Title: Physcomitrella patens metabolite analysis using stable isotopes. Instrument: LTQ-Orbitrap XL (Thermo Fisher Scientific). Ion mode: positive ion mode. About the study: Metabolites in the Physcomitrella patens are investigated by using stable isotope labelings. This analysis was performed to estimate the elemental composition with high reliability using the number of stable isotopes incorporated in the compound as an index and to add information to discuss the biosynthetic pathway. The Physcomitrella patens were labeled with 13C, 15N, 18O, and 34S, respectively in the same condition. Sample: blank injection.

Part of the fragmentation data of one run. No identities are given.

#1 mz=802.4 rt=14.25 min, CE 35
#mass,Abund (%)
706.2,100.00
721.5,95.36

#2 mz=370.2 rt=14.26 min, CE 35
#mass,Abund (%)
244.3,3.01
278.2,5.90
307.1,11.05
316.2,3.01
324.0,8.02
325.0,38.11
328.1,15.76
329.0,100.00
330.0,8.73
334.3,3.74
343.1,3.61
346.7,10.82
351.9,21.66
353.4,15.06
355.1,9.96

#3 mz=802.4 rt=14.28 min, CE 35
#mass,Abund (%)
261.7,36.69
368.0,8.29
369.2,54.54
369.8,43.92
473.1,5.34
474.5,14.01
475.9,21.59
477.2,100.00
583.1,20.10
584.0,39.45
585.0,61.38
585.7,10.03
692.2,9.82
692.9,6.76
758.0,3.02
775.9,3.36
783.3,7.11

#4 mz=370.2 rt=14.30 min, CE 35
#mass,Abund (%)
262.0,3.03
278.0,6.09
307.0,10.68
325.0,30.37
328.8,100.00
329.9,7.73
335.0,12.09
338.1,3.88
342.1,8.40
346.9,17.29
352.0,48.14
352.9,13.67
355.1,16.15

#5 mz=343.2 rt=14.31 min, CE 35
#mass,Abund (%)
154.2,5.04
159.4,5.42
172.0,3.25
200.4,3.13
210.7,5.07
231.1,6.04
261.4,6.03
270.9,4.93
280.0,5.32
284.1,3.51
297.1,14.11
298.1,28.08
302.0,44.43
302.9,3.63
308.2,3.32
310.9,6.64
319.8,3.93
322.5,5.55
325.0,100.00
327.1,34.94
327.7,3.82
328.6,11.05

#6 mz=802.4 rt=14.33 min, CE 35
#mass,Abund (%)
713.0,100.00
733.5,44.73
765.9,36.08

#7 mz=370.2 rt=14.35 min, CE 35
#mass,Abund (%)
261.8,4.93
281.0,4.83
307.2,17.15
324.0,9.60
325.1,35.03
327.1,14.32
329.0,100.00
341.7,4.02
346.9,5.46
352.0,26.81
353.2,16.72
354.1,17.57
354.8,23.14

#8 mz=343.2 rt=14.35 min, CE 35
#mass,Abund (%)
137.2,4.75
262.0,15.11
269.0,10.99
269.9,4.43
278.1,7.93
279.7,4.57
289.3,3.81
297.1,4.80
298.0,11.96
300.9,12.24
301.9,52.78
307.9,6.12
311.2,17.21
315.0,13.18
316.3,4.57
322.2,13.68
324.5,47.36
325.2,100.00
326.1,16.77
327.2,36.50
328.1,19.82
328.8,10.60

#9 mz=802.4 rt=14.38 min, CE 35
#mass,Abund (%)
728.6,100.00
782.1,98.14

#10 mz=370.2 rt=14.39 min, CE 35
#mass,Abund (%)
179.1,5.26
255.0,4.82
257.9,6.14
283.2,21.08
300.3,7.86
306.9,42.38
310.5,16.50
311.3,6.18
313.9,5.24
325.0,23.32
327.1,20.65
328.9,100.00
329.6,13.33
334.0,11.00
335.3,16.05
347.1,14.20
348.1,5.91
351.7,39.67
353.0,46.39
354.2,32.18
355.1,17.88
356.0,4.55

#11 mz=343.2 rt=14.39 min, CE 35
#mass,Abund (%)
125.0,11.69
172.7,6.90
175.2,10.44
213.0,6.97
261.9,16.98
283.0,12.21
284.5,9.23
286.8,7.20
297.5,26.81
298.4,21.57
300.3,8.31
301.7,51.71
307.2,12.30
311.3,7.71
319.1,10.80
320.0,7.71
325.1,100.00
326.2,9.07
326.9,25.51
328.0,6.82
329.2,12.17
330.7,7.17

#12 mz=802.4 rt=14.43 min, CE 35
#mass,Abund (%)
542.4,12.04
671.1,100.00

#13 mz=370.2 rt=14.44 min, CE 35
#mass,Abund (%)
236.1,5.40
280.2,3.13
283.3,3.87
307.4,12.19
311.2,6.85
323.9,12.96
325.2,19.64
329.0,100.00
329.7,4.81
341.1,3.81
343.2,5.40
346.9,6.74
350.7,4.59
352.0,41.89
353.1,10.72
355.0,23.79
355.9,3.59

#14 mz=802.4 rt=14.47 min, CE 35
#mass,Abund (%)
702.7,89.75
744.9,100.00
766.6,60.74

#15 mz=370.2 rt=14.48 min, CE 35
#mass,Abund (%)
149.1,7.70
216.6,5.93
225.2,5.06
268.6,7.71
306.2,4.46
307.0,22.30
312.0,7.08
314.1,5.02
323.8,18.48
324.9,29.93
327.3,11.75
328.9,100.00
329.7,7.53
334.9,5.27
338.0,4.90
339.0,5.36
346.7,9.58
347.4,6.79
351.8,36.47
353.3,6.45
355.0,24.22
356.0,10.77

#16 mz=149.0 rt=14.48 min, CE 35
#mass,Abund (%)
107.2,3.13
121.1,4.28
133.1,100.00

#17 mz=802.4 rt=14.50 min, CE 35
#mass,Abund (%)
261.1,7.95
262.0,36.67
367.8,4.35
369.0,45.68
369.7,100.00
475.0,4.76
476.4,74.95
477.0,44.60
477.6,69.78
581.7,9.06
583.4,49.41
584.4,62.65
585.1,42.31
585.7,35.69
692.7,12.94
693.3,12.93
726.7,6.32
744.0,6.77
765.0,7.28
766.5,8.62
783.4,6.22
784.4,9.03

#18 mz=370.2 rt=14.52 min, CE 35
#mass,Abund (%)
177.0,4.72
226.2,7.28
245.1,7.25
261.5,4.87
278.1,26.15
306.5,12.88
311.4,5.51
324.0,19.80
325.2,53.91
326.0,15.91
327.1,13.56
329.0,100.00
329.8,10.75
331.2,6.64
332.3,13.51
337.1,7.00
340.4,8.54
347.0,6.88
352.0,36.43
353.0,31.13
355.1,34.30
360.9,5.47

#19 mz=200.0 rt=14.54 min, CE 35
#mass,Abund (%)
74.1,6.82
155.1,3.43
158.0,19.73
159.0,100.00
160.1,8.29
176.8,3.18
181.1,3.05
183.0,3.70

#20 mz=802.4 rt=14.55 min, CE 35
#mass,Abund (%)
542.6,61.57
626.4,100.00
766.6,26.25

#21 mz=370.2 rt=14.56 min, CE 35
#mass,Abund (%)
134.1,3.46
204.0,3.91
283.5,5.86
307.1,8.33
311.4,12.16
323.9,8.81
325.1,21.12
326.2,9.02
327.4,3.21
329.0,100.00
329.8,4.93
341.7,6.96
343.2,5.25
346.8,16.37
348.4,5.98
351.9,38.31
353.1,30.35
355.0,16.81
355.9,5.15

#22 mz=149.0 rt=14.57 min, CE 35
#mass,Abund (%)
133.0,100.00

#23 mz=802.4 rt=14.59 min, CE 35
#mass,Abund (%)
261.6,22.62
367.0,5.09
368.1,4.65
368.8,19.80
369.5,77.00
474.6,6.57
475.2,16.91
476.2,33.35
476.8,20.19
477.5,67.77
582.3,8.72
583.6,24.35
584.7,100.00
585.6,34.03
690.2,3.58
692.9,10.68
759.4,5.47
781.6,3.04

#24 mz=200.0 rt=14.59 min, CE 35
#mass,Abund (%)
74.1,6.18
159.0,100.00
176.9,3.14

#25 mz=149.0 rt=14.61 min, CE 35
#mass,Abund (%)
133.0,100.00

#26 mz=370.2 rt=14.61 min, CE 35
#mass,Abund (%)
184.1,3.63
280.2,3.20
324.1,21.20
325.1,17.29
326.8,5.95
327.7,8.43
329.0,100.00
342.2,4.78
343.4,5.55
344.1,3.27
345.2,6.23
347.0,16.17
351.8,38.70
353.2,33.30
354.8,9.06
369.8,6.37

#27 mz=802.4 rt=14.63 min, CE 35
#mass,Abund (%)
261.8,67.09
368.6,34.01
369.5,80.71
474.6,6.76
476.2,77.05
477.3,100.00
478.0,6.23
581.2,5.21
582.0,8.23
582.7,8.34
583.4,9.08
584.4,76.17
585.2,78.66
690.9,5.80
692.1,10.20
692.7,3.16
698.1,4.25
739.7,3.72
761.6,8.59
785.4,3.50

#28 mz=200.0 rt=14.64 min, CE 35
#mass,Abund (%)
74.1,7.52
159.0,100.00
176.9,4.86

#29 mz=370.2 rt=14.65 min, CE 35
#mass,Abund (%)
177.2,6.38
272.1,8.58
278.0,11.02
283.5,6.68
289.9,7.62
296.0,5.31
306.8,12.61
310.3,13.05
325.0,32.67
325.9,9.53
327.1,14.81
329.0,100.00
333.8,10.49
338.3,5.94
341.2,7.56
343.8,5.69
346.1,6.70
347.0,13.28
351.9,39.67
353.3,24.39
354.2,11.86
358.5,5.46

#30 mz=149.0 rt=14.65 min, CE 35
#mass,Abund (%)
121.2,3.65
133.1,100.00

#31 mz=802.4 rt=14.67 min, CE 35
#mass,Abund (%)
261.3,16.99
261.9,26.27
367.5,12.11
369.0,100.00
369.8,40.26
474.0,7.77
474.7,8.25
476.1,23.33
476.8,31.37
477.6,99.90
582.5,7.60
583.6,49.83
584.5,73.44
585.4,97.51
691.4,8.26
692.4,8.16
693.1,7.67
702.8,3.13
759.1,4.09
760.0,3.99
771.1,4.21
787.4,3.15

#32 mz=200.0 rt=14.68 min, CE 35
#mass,Abund (%)
74.2,6.27
159.0,100.00
176.9,3.81

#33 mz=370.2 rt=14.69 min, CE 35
#mass,Abund (%)
177.1,5.20
223.1,6.13
247.1,3.70
284.6,5.66
310.3,5.84
311.0,7.78
323.8,12.41
325.0,57.62
325.9,5.97
327.1,20.64
328.8,100.00
333.7,8.20
339.0,3.67
342.4,7.78
347.0,6.84
349.3,5.87
351.8,32.59
352.9,23.61
355.0,23.08
356.1,3.78
359.2,6.60
362.6,6.30

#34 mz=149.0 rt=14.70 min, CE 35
#mass,Abund (%)
133.1,100.00

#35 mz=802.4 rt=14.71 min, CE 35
#mass,Abund (%)
260.7,5.30
261.7,14.22
368.0,3.31
368.8,13.02
369.6,66.70
468.7,4.28
475.1,17.40
476.1,22.62
477.1,100.00
477.8,13.04
582.8,7.72
583.9,13.09
584.6,29.54
585.3,31.45
692.9,4.34
766.8,3.04

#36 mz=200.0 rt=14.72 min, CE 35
#mass,Abund (%)
74.1,7.94
159.0,100.00
176.8,3.67

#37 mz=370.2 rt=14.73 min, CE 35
#mass,Abund (%)
209.3,5.92
263.2,11.29
263.8,4.46
282.2,4.14
289.0,8.03
295.0,6.82
306.5,5.15
307.2,8.47
310.5,10.31
324.1,15.98
326.4,11.47
327.2,8.00
329.0,100.00
329.9,6.63
333.9,14.73
346.7,10.89
347.4,8.07
352.2,45.29
353.1,14.07
354.1,17.07
354.9,8.58
355.8,12.70

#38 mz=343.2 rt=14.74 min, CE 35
#mass,Abund (%)
129.0,9.31
194.3,6.48
213.2,7.22
216.0,9.58
245.1,4.76
261.7,17.54
268.8,5.44
280.3,14.18
283.1,22.78
297.1,27.95
298.2,8.54
300.4,21.17
301.2,13.29
301.9,46.78
307.2,8.58
311.0,6.22
319.8,4.83
325.1,100.00
325.8,7.54
327.2,10.66
328.2,10.17
329.1,20.52

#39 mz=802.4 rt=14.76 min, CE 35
#mass,Abund (%)
260.9,7.78
261.7,24.88
367.5,3.67
368.1,16.78
369.0,28.17
369.6,78.91
473.2,3.88
474.2,7.14
475.0,13.85
476.2,24.84
477.2,100.00
478.0,5.93
582.4,14.67
583.6,9.89
584.4,45.39
585.3,66.21
689.6,3.66
707.0,3.77
761.6,4.89
783.9,6.92
785.1,5.15
790.4,5.59

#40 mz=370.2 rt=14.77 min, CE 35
#mass,Abund (%)
277.8,15.06
298.1,5.87
306.9,7.28
311.3,6.26
324.7,27.81
325.3,18.55
326.2,8.61
327.1,29.88
329.1,100.00
338.1,5.20
341.8,6.19
343.6,4.49
345.5,5.87
348.7,7.76
351.2,9.68
352.1,41.82
352.9,14.64
354.2,5.17
355.0,24.84
356.0,8.03
361.9,4.90
370.0,11.42

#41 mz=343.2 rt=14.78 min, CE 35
#mass,Abund (%)
113.0,6.87
126.8,7.63
173.1,10.93
256.2,13.60
257.0,9.05
261.7,7.29
268.8,13.66
280.1,8.25
281.9,12.93
297.1,66.31
298.3,22.50
301.8,74.66
302.5,15.38
305.3,12.34
306.9,10.68
312.1,6.96
319.8,14.11
323.2,9.42
325.1,100.00
326.4,31.84
328.0,23.62
334.3,12.56

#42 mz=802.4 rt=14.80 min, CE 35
#mass,Abund (%)
261.4,10.00
262.0,22.68
367.3,6.06
368.4,24.82
369.1,58.45
369.8,74.90
473.7,8.29
475.3,27.61
476.4,70.12
477.3,100.00
581.4,5.94
582.3,7.71
583.7,41.38
584.9,94.78
585.7,30.15
674.4,5.29
690.9,4.60
692.0,13.70
692.9,6.05
752.0,4.77
759.6,6.10
782.1,5.27

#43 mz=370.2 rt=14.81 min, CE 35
#mass,Abund (%)
227.4,7.09
243.3,5.57
244.1,5.57
261.6,8.11
289.8,12.90
307.2,18.51
311.4,9.92
324.9,22.52
325.5,9.92
326.2,7.77
327.3,22.72
329.1,100.00
330.0,8.89
333.9,10.15
340.3,10.57
343.0,17.93
346.6,19.59
352.1,33.62
353.0,13.88
354.0,6.57
354.9,29.27
355.8,5.26

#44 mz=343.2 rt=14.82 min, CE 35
#mass,Abund (%)
119.2,3.69
127.1,3.17
154.5,3.21
181.3,4.20
227.5,3.20
243.2,4.12
261.5,9.84
262.3,6.71
269.0,12.32
287.1,3.80
297.0,23.16
298.1,23.60
301.7,46.22
311.3,4.35
314.8,9.63
319.7,10.88
322.4,8.23
325.2,100.00
327.1,31.74
327.9,9.73
333.7,4.95

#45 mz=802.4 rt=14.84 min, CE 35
#mass,Abund (%)
260.8,7.71
261.6,11.60
368.9,44.80
369.7,56.84
474.9,16.72
476.4,41.38
477.4,93.12
583.0,17.15
583.9,17.35
584.8,100.00
585.6,33.81
586.3,3.63
691.6,11.18
692.7,7.58
755.1,3.11
764.6,3.63
784.8,3.47

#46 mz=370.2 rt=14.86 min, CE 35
#mass,Abund (%)
136.8,4.42
245.0,4.86
269.4,9.28
290.1,12.29
299.8,8.22
307.0,4.88
313.8,14.69
323.2,5.83
324.0,21.11
325.0,56.79
326.9,31.18
328.3,32.67
329.0,100.00
338.4,5.57
341.9,12.22
346.8,9.84
352.0,61.67
354.4,10.39
355.1,8.75
358.5,16.03
364.2,8.81
370.3,5.42

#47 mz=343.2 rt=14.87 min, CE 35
#mass,Abund (%)
121.4,5.97
240.8,5.26
242.2,6.31
255.2,7.01
261.4,4.18
262.9,6.59
269.1,10.50
280.1,9.22
283.8,5.26
297.1,45.43
298.2,10.88
302.0,39.40
307.4,5.23
315.0,5.99
319.7,9.16
320.7,7.31
321.5,7.37
325.1,100.00
326.1,17.93
327.0,5.54
328.0,10.25
334.1,9.75

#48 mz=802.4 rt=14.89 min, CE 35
#mass,Abund (%)
260.4,3.35
261.7,37.77
368.9,50.68
369.7,44.41
473.0,3.71
475.9,37.38
476.9,57.81
477.6,48.07
582.4,14.47
583.2,21.98
584.3,37.28
585.2,100.00
690.4,5.62
691.8,4.93
692.7,4.64
728.7,4.08
759.0,4.23

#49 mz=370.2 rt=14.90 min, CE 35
#mass,Abund (%)
185.4,4.52
265.1,5.91
289.4,5.69
298.0,3.24
307.2,15.41
311.7,7.06
315.8,3.34
319.0,3.97
324.0,21.08
325.1,32.96
327.0,19.87
329.1,100.00
334.2,3.19
342.2,4.41
346.8,6.57
352.1,23.23
353.1,15.48
354.2,9.82
355.0,16.50
356.0,7.96
361.2,5.08

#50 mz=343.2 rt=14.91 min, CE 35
#mass,Abund (%)
153.7,4.70
163.3,4.63
204.0,4.70
231.3,5.14
261.6,13.57
269.0,3.53
282.9,3.79
297.0,24.55
298.0,11.60
299.4,8.64
300.1,6.67
300.8,7.28
301.9,37.62
311.2,4.35
316.1,3.37
322.6,7.54
325.0,100.00
326.0,13.88
327.1,14.93
328.0,8.89
334.6,10.27

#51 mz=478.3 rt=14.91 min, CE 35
#mass,Abund (%)
349.1,7.11
351.9,4.89
380.9,5.91
388.4,8.84
390.9,15.70
397.0,11.39
400.1,16.44
404.7,9.26
406.1,21.11
414.3,7.84
422.8,8.67
432.1,57.86
432.8,5.11
433.5,7.02
435.1,5.15
436.7,100.00
446.0,9.12
449.4,16.69
459.8,45.48
461.3,33.81
463.1,9.39

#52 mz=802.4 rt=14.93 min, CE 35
#mass,Abund (%)
261.5,34.28
368.3,20.80
369.2,65.43
369.9,45.21
472.0,3.67
473.0,6.64
474.5,4.91
475.6,10.89
476.2,22.45
477.2,100.00
582.8,10.63
584.0,55.81
585.1,64.31
585.9,6.29
693.0,5.47
756.4,5.05
784.9,4.18

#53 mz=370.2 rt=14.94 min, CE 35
#mass,Abund (%)
244.0,5.82
278.0,14.40
310.1,3.26
311.0,8.02
317.5,7.10
324.1,16.37
325.0,14.44
326.2,5.28
329.1,100.00
334.2,8.02
335.1,4.57
349.8,8.98
351.3,14.53
352.1,21.31
352.8,19.09
354.1,12.85
355.1,32.76
356.1,11.66
360.8,23.34
370.3,5.54

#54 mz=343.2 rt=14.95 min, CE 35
#mass,Abund (%)
115.1,4.96
185.1,3.22
189.1,6.43
213.1,5.38
235.0,5.91
261.2,5.43
269.4,3.10
279.9,13.33
283.3,10.68
287.8,6.63
296.9,12.09
298.1,4.57
300.9,7.93
301.9,42.02
303.1,3.21
311.0,4.20
314.6,3.07
324.9,100.00
325.9,13.40
327.4,10.52
328.0,8.23
334.3,3.12

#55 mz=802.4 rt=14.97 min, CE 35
#mass,Abund (%)
261.4,19.38
262.1,9.91
369.3,100.00
370.1,14.56
473.7,9.23
475.0,9.34
475.9,23.17
476.7,50.20
477.4,83.50
583.2,13.16
584.3,91.65
585.1,93.02
585.9,7.15
650.4,4.57
674.4,6.23
691.6,14.51
692.6,5.62
693.5,6.74
720.1,4.22
761.4,4.48
784.4,5.51
785.4,4.23

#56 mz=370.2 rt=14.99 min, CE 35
#mass,Abund (%)
194.2,5.96
244.8,6.07
262.2,12.67
285.2,8.26
290.7,8.58
307.3,7.41
310.3,18.16
311.2,10.99
324.5,10.21
325.2,33.67
327.1,7.20
328.9,100.00
329.7,4.64
334.8,7.65
337.8,5.05
341.9,9.99
345.9,8.86
346.8,13.28
352.1,44.92
353.0,25.56
354.2,17.19
355.0,4.96

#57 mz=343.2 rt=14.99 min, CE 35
#mass,Abund (%)
203.0,6.55
207.9,11.27
245.4,5.10
251.8,5.53
262.0,4.63
270.8,4.51
283.1,4.98
297.2,24.62
300.9,10.13
302.0,38.77
307.1,5.49
308.3,10.06
311.4,18.04
313.0,6.61
314.9,11.96
319.4,7.04
322.9,5.84
325.2,100.00
326.4,15.77
327.0,11.26
328.1,15.88
329.1,13.78

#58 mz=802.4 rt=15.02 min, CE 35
#mass,Abund (%)
259.6,4.16
261.7,43.97
367.4,7.06
369.4,100.00
475.1,12.92
476.5,63.48
477.4,92.48
581.9,4.35
583.0,16.46
584.3,55.96
585.3,83.20
677.5,5.26
760.5,5.65
765.6,3.36
766.9,3.25
785.2,5.57
786.9,3.23

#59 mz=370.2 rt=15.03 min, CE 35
#mass,Abund (%)
199.9,14.07
261.1,13.89
261.9,10.55
264.0,7.21
298.4,7.92
307.4,9.58
311.2,16.93
323.9,41.85
325.2,22.51
327.1,26.98
328.4,18.62
329.0,100.00
333.8,26.34
340.1,22.20
343.1,8.82
346.4,19.98
348.8,14.28
352.2,81.40
353.2,26.32
354.2,11.17
355.0,33.13
370.3,7.66

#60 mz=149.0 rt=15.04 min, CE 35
#mass,Abund (%)
121.0,3.44
133.1,100.00

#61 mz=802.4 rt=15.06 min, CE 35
#mass,Abund (%)
261.6,33.28
365.4,5.04
366.3,3.94
368.2,19.26
369.4,100.00
471.7,3.68
473.5,7.03
475.4,5.73
476.6,72.41
477.4,73.54
478.1,8.01
581.8,13.11
583.4,35.38
584.4,41.92
585.0,46.02
585.8,20.28
690.5,3.78
692.4,13.40
693.1,4.98
756.5,5.23
761.1,4.74
765.5,5.50

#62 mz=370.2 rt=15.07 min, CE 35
#mass,Abund (%)
123.3,5.33
252.2,6.08
277.9,8.97
307.2,9.77
310.1,5.60
311.2,6.60
325.1,19.23
326.0,9.04
328.5,24.05
329.1,100.00
329.9,9.20
332.8,7.38
334.1,8.62
338.2,11.98
339.3,6.12
345.9,5.33
346.8,19.25
352.1,77.44
353.2,18.32
354.1,6.91
355.0,18.95
361.2,11.51

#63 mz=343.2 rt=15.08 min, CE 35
#mass,Abund (%)
209.1,10.23
254.0,7.67
256.3,8.78
262.0,7.38
269.8,8.01
280.1,26.17
284.9,5.73
286.0,7.77
297.0,20.08
298.0,24.94
301.0,21.18
302.0,59.86
311.0,5.89
313.9,6.11
314.9,20.13
320.3,9.78
325.1,100.00
326.4,7.52
327.2,8.87
328.3,11.30
330.6,34.81
333.8,14.32
